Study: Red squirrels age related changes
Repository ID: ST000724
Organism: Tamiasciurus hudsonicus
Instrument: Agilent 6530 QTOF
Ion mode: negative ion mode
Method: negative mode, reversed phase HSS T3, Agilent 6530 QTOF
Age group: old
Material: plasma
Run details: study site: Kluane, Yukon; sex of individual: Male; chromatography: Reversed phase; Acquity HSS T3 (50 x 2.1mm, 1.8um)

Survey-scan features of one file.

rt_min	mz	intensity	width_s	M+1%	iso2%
19.06	609.357	3.6e3	5	38	-
19.07	531.310	6.4e3	5	41	43
19.07	627.286	1.9e3	5	54	-
19.07	531.308	6.8e3	5	39	40
19.08	503.323	3.4e3	6	35	-
19.08	211.135	3.3e3	4	19	-
19.09	481.207	3.2e3	6	33	-
19.10	331.248	4.6e3	5	23	-
19.10	326.216	2.1e3	6	-	-
19.10	333.207	2.1e3	3	31	-
19.12	439.196	3.0e3	5	34	-
19.15	509.275	7.8e3	6	31	15
19.15	495.259	5.4e3	8	39	-
19.15	556.326	2.7e3	5	40	12
19.16	477.249	7.6e3	7	30	-
19.16	257.175	2.3e3	6	20	-
19.17	527.285	1.8e3	6	-	-
19.19	337.236	1.9e3	6	-	-
19.19	452.303	1.7e3	5	42	-
19.20	463.195	2.4e3	6	28	-
19.21	335.222	7.6e3	5	23	-
19.21	387.286	4.4e3	5	24	9
19.22	491.229	3.6e3	9	35	-
19.22	610.265	1.8e3	5	43	-
19.22	102.955	2.0e3	91	-	-
19.23	343.248	2.6e3	13	-	-
19.25	493.244	1.1e4	6	33	-
19.25	479.265	4.5e3	6	31	-
19.25	679.295	2.6e3	9	41	16
19.26	351.214	2.0e3	5	-	-
19.28	407.186	3.1e3	5	22	63
19.29	439.195	5.9e3	5	27	-
19.29	333.207	2.5e3	10	-	-
19.29	239.067	2.4e3	6	17	-
19.30	429.169	2.8e3	5	-	-
19.32	489.342	3.2e3	3	30	-
19.32	604.328	1.8e3	6	-	-
19.33	527.285	5.4e3	5	37	11
19.33	315.198	2.3e3	5	23	-
19.33	331.248	5.1e3	4	18	-
